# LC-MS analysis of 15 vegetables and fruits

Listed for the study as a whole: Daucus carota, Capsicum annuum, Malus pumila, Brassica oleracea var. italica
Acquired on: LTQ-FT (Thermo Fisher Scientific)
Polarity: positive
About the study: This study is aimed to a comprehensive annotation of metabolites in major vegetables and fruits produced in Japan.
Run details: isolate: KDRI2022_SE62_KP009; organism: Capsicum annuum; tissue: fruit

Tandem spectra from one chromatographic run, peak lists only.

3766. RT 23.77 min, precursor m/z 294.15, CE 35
[
276.06 (100);
258.13 (3)
]

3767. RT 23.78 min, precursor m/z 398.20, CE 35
[
131.92 (100);
380.30 (15);
267.15 (12);
251.17 (7);
385.69 (7);
248.98 (7);
362.24 (7);
379.63 (6);
386.58 (5);
282.38 (3);
339.15 (3);
243.24 (2);
261.08 (2);
236.08 (2)
]

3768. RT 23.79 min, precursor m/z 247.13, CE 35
[
85.88 (100);
228.99 (17);
230.00 (4);
134.02 (3)
]

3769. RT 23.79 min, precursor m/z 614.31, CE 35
[
596.28 (100);
605.26 (86);
485.03 (85);
355.17 (42);
597.20 (39);
477.33 (38);
468.22 (34);
538.17 (33);
422.09 (26);
356.23 (23);
483.05 (23);
434.06 (22);
368.25 (22);
605.99 (20);
487.79 (19);
378.39 (15);
500.75 (14);
572.12 (14);
307.54 (12);
323.15 (12);
221.07 (12);
226.30 (12);
438.07 (11);
385.55 (11);
482.25 (11);
439.32 (10);
530.12 (10);
486.12 (10)
]

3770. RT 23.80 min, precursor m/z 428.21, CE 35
[
213.02 (100);
131.98 (35);
135.91 (11);
410.21 (10);
409.51 (6);
348.19 (6);
419.00 (6);
269.14 (5);
244.20 (4);
411.22 (4);
384.16 (3);
297.09 (3);
296.02 (2)
]

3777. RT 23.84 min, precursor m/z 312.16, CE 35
[
149.93 (100);
131.92 (9);
294.01 (8)
]

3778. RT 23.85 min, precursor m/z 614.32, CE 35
[
485.27 (100);
483.11 (91);
605.09 (74);
596.35 (44);
569.63 (43);
541.34 (38);
358.52 (33);
413.09 (31);
586.71 (29);
495.83 (24);
330.12 (24);
356.07 (22);
409.93 (21);
234.31 (19);
355.19 (17);
416.53 (17);
382.34 (17);
306.50 (16);
468.37 (15);
538.11 (14);
560.36 (13);
452.07 (13);
398.54 (13);
423.15 (12);
516.06 (12);
571.38 (12);
310.10 (11);
405.73 (11)
]

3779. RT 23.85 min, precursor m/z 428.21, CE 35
[
213.15 (100);
131.99 (22);
410.19 (10);
135.89 (9);
269.20 (7);
296.14 (6);
348.02 (6);
409.21 (5);
244.12 (3);
297.15 (3);
400.48 (2)
]

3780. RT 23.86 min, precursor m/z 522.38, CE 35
[
425.94 (100);
391.01 (74);
504.28 (74);
416.23 (61);
407.36 (45);
391.83 (38);
398.39 (38);
417.28 (33);
513.82 (26);
478.46 (25);
361.34 (23);
346.98 (23);
234.93 (23);
246.06 (22);
284.08 (22);
175.29 (21);
477.01 (19);
438.43 (17);
452.38 (17);
486.51 (16);
244.10 (15);
435.36 (15);
302.11 (14);
487.22 (14);
506.41 (14);
496.73 (14);
324.71 (11);
402.40 (11)
]

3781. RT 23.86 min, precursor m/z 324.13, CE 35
[
268.12 (100);
131.92 (6);
315.98 (5);
212.08 (4)
]

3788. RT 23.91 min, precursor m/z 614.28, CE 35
[
485.29 (100);
595.78 (88);
596.45 (83);
483.05 (70);
578.64 (56);
468.31 (50);
463.35 (47);
530.54 (42);
552.43 (39);
385.38 (38);
560.52 (37);
516.17 (34);
517.23 (34);
256.24 (32);
451.79 (30);
585.23 (29);
235.23 (27);
550.35 (26);
544.35 (25);
526.22 (24);
460.30 (23);
553.79 (21);
411.68 (20);
309.31 (19);
320.42 (19);
473.49 (19);
251.28 (19);
570.81 (19)
]

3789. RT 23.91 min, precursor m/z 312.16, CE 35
[
149.94 (100);
294.00 (28);
131.93 (27);
303.03 (3);
295.21 (3);
278.10 (2)
]

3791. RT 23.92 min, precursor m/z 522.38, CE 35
[
504.46 (100);
505.78 (89);
505.08 (72);
511.16 (59);
391.17 (50);
390.37 (42);
330.11 (42);
503.51 (40);
408.40 (40);
407.21 (32);
415.83 (29);
478.98 (27);
496.38 (26);
375.09 (25);
506.47 (24);
275.84 (23);
311.29 (22);
215.32 (21);
287.04 (19);
513.95 (19);
326.30 (18);
394.49 (17);
360.78 (16);
417.42 (16);
282.82 (16);
463.49 (15);
393.31 (15);
244.17 (14)
]

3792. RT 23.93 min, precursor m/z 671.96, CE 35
[
567.25 (100);
541.25 (94);
523.12 (89);
654.39 (89);
226.25 (82);
636.59 (79);
653.20 (70);
598.30 (60);
351.30 (55);
525.45 (54);
480.17 (52);
580.67 (49);
632.97 (44);
510.45 (44);
436.11 (44);
637.56 (44);
487.38 (38);
460.12 (37);
457.07 (36);
498.33 (34);
479.18 (33);
301.00 (32);
406.29 (30);
429.64 (29);
494.53 (29);
482.38 (28);
384.67 (27);
359.18 (27)
]

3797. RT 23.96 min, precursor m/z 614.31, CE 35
[
596.21 (100);
485.26 (31);
327.90 (27);
516.13 (18);
482.57 (18);
355.06 (18);
469.63 (16);
467.39 (13);
535.46 (13);
310.18 (13);
566.16 (12);
480.57 (12);
597.47 (10);
251.23 (9);
470.25 (8);
354.13 (8);
526.11 (8);
438.29 (7);
561.36 (7);
501.14 (7);
291.91 (7);
500.11 (7);
572.13 (6);
393.09 (6);
498.46 (6);
311.04 (5);
478.18 (5);
368.38 (5)
]

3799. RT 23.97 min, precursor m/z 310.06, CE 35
[
292.00 (100);
293.09 (31);
146.98 (15);
276.04 (10);
130.00 (5);
135.92 (4);
275.18 (3)
]

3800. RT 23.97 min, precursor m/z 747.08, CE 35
[
616.20 (100);
652.30 (100);
615.00 (62);
648.64 (43);
567.41 (40);
710.58 (37);
377.41 (33);
632.61 (31);
728.37 (28);
511.20 (27);
729.50 (26);
513.30 (23);
561.36 (22);
600.45 (16);
570.75 (16);
605.23 (16);
488.54 (15);
559.32 (15);
642.80 (15);
455.99 (14);
386.10 (12);
656.02 (10);
660.29 (9);
489.15 (9);
542.48 (8);
703.32 (7);
265.07 (7);
502.04 (7)
]

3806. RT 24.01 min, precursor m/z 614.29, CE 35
[
356.08 (100);
596.01 (91);
324.96 (86);
485.20 (75);
583.49 (72);
482.69 (67);
578.49 (63);
596.93 (57);
478.37 (55);
331.19 (39);
307.37 (39);
516.22 (35);
239.36 (35);
397.16 (31);
525.18 (30);
500.28 (27);
499.45 (26);
469.53 (26);
568.61 (24);
270.94 (22);
520.86 (22);
481.11 (22);
382.90 (20);
278.08 (19);
484.27 (19);
572.54 (18);
185.02 (18);
377.19 (17)
]

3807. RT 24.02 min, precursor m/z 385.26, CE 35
[
175.01 (100);
367.20 (68);
298.24 (52);
368.21 (27);
349.24 (23);
183.07 (8);
211.13 (7);
158.04 (5);
280.23 (5);
325.24 (4);
157.15 (4);
288.27 (3);
228.02 (3);
373.29 (2)
]

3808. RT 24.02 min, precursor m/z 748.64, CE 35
[
730.41 (100);
563.12 (82);
668.37 (76);
616.79 (74);
555.17 (66);
679.85 (58);
731.53 (56);
712.29 (46);
436.99 (38);
694.20 (35);
482.22 (32);
674.93 (30);
556.63 (30);
475.32 (25);
573.93 (23);
598.29 (20);
278.12 (18);
538.12 (16);
546.61 (15);
456.28 (14);
617.66 (12);
566.15 (11)
]

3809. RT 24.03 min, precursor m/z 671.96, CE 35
[
389.06 (100);
490.14 (85);
653.45 (72);
525.23 (54);
567.15 (46);
655.46 (45);
654.35 (43);
633.29 (43);
369.06 (40);
558.18 (34);
551.41 (34);
513.61 (33);
544.15 (30);
608.07 (28);
512.41 (25);
405.83 (23);
429.54 (23);
265.09 (22);
624.56 (21);
641.20 (20);
531.29 (20);
612.58 (19);
539.36 (18);
610.25 (17);
592.65 (16);
480.24 (15);
307.43 (15);
223.04 (15)
]

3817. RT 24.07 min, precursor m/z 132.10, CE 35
[
85.85 (100)
]

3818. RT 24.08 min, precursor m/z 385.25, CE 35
[
175.10 (100);
367.22 (83);
298.17 (58);
368.26 (37);
349.24 (26);
211.08 (12);
182.99 (8);
280.24 (7);
157.94 (5);
325.22 (5);
130.04 (5);
157.04 (4);
375.91 (3);
115.90 (2);
254.21 (2);
133.06 (2);
323.23 (2);
187.15 (2);
236.01 (2)
]

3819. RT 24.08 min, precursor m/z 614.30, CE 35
[
596.21 (100);
578.47 (56);
484.87 (32);
483.40 (30);
436.14 (29);
435.39 (26);
597.83 (26);
572.14 (24);
519.29 (23);
468.86 (20);
481.16 (19);
280.16 (19);
482.43 (18);
356.37 (18);
492.57 (18);
360.71 (16);
422.05 (16);
372.02 (14);
434.13 (12);
302.79 (12);
477.23 (11);
355.02 (11);
583.14 (11);
558.15 (10);
522.32 (8);
451.86 (8);
408.94 (8);
284.45 (8)
]

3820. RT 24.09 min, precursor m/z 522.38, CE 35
[
391.12 (100);
504.36 (98);
506.38 (83);
479.76 (57);
364.29 (57);
366.23 (53);
360.20 (50);
389.11 (49);
390.14 (44);
415.04 (35);
513.47 (33);
505.37 (31);
410.31 (31);
248.99 (29);
468.35 (28);
180.04 (27);
430.01 (25);
486.20 (25);
377.34 (23);
511.25 (21);
311.11 (21);
418.26 (19);
347.91 (17);
476.36 (17);
351.36 (15);
429.20 (15);
350.19 (15);
330.17 (12)
]

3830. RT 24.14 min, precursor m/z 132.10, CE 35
[
85.87 (100)
]

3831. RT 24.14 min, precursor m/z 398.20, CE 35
[
131.97 (100);
251.07 (35);
380.25 (14);
267.20 (14);
362.27 (9);
248.96 (7);
379.59 (6);
223.17 (5);
388.96 (4);
289.12 (4);
260.94 (4);
288.46 (3);
381.22 (3);
282.17 (3);
271.16 (3);
285.11 (3);
212.90 (3);
343.99 (3);
272.05 (2);
361.66 (2);
283.32 (2);
355.29 (2);
243.08 (2);
363.04 (2)
]

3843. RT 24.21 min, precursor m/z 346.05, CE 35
[
152.01 (100);
327.09 (6);
328.15 (6);
329.15 (3);
213.09 (3);
310.24 (2);
339.94 (2);
175.05 (2);
336.57 (2)
]

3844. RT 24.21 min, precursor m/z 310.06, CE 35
[
292.03 (100);
293.15 (2)
]

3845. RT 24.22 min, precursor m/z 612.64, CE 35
[
594.87 (100);
539.90 (52);
566.56 (47);
484.17 (33);
592.42 (31);
463.22 (27);
595.64 (25);
481.24 (25);
522.57 (23);
542.04 (20);
449.74 (20);
371.40 (17);
419.96 (16);
263.37 (16);
596.25 (15);
549.44 (15);
243.36 (14);
355.15 (14);
283.90 (13);
578.14 (12);
564.30 (12);
477.73 (11);
258.23 (10);
520.02 (10);
294.99 (10);
558.24 (9);
458.60 (9);
373.08 (9)
]

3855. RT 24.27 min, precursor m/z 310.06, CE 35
[
292.00 (100)
]

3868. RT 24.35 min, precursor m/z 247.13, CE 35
[
85.87 (100);
229.05 (9);
133.85 (6)
]

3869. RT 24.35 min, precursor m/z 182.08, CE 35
[
164.95 (100);
136.00 (26)
]

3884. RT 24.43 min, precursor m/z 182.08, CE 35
[
164.92 (100);
135.91 (25)
]

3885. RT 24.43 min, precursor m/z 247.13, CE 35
[
85.95 (100);
229.03 (11);
133.98 (6)
]

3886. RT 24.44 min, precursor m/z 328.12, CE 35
[
165.95 (100)
]

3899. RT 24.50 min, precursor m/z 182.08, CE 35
[
164.89 (100);
135.92 (25)
]

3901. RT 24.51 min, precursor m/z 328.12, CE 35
[
165.94 (100)
]

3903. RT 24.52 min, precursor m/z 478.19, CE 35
[
181.96 (100);
380.19 (41);
468.99 (30);
164.90 (23);
460.32 (17);
437.70 (12);
357.17 (12);
136.11 (8);
463.97 (8);
359.27 (7);
313.29 (7);
284.09 (6);
245.96 (6);
417.88 (5);
351.19 (5);
331.16 (5);
426.00 (5);
312.27 (5);
433.37 (4);
268.18 (4);
459.23 (4);
175.10 (4);
363.63 (4);
249.78 (4);
470.35 (4);
442.40 (4);
232.18 (4);
389.73 (4)
]

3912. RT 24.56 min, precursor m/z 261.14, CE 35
[
147.90 (100);
85.88 (16);
243.04 (16);
129.96 (5);
215.10 (4);
244.08 (2);
226.02 (2)
]

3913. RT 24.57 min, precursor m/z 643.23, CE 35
[
300.05 (100);
461.98 (17);
246.04 (7);
444.22 (7);
282.12 (5);
625.46 (2)
]

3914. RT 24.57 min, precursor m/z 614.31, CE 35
[
433.32 (100);
596.34 (89);
598.82 (77);
597.40 (65);
422.08 (56);
307.01 (50);
594.31 (48);
367.70 (48);
485.06 (45);
560.82 (45);
486.38 (43);
412.47 (42);
495.43 (39);
482.34 (39);
434.19 (38);
357.23 (37);
289.25 (35);
226.06 (33);
510.32 (32);
368.86 (32);
556.41 (31);
539.26 (30);
484.07 (30);
427.05 (30);
516.14 (28);
263.96 (28);
570.38 (27);
371.31 (25)
]

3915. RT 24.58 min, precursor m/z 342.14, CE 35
[
180.01 (100);
336.64 (9)
]

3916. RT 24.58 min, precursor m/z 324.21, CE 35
[
268.14 (100);
212.01 (3)
]

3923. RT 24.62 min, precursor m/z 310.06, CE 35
[
291.98 (100)
]

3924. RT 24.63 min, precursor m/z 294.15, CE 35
[
276.09 (100);
248.17 (2)
]

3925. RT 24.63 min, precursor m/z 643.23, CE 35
[
300.12 (100);
461.98 (17);
282.11 (7);
246.05 (6);
444.35 (3);
625.28 (3)
]

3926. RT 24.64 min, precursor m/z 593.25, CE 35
[
300.12 (100);
462.09 (20);
444.18 (4);
246.09 (4);
574.85 (3)
]

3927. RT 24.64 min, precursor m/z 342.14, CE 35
[
179.97 (100);
336.60 (6);
324.23 (3);
332.70 (2)
]

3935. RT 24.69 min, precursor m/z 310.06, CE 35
[
292.04 (100)
]

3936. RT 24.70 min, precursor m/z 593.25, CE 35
[
300.10 (100);
462.19 (18);
444.12 (5);
282.09 (3);
246.01 (2)
]
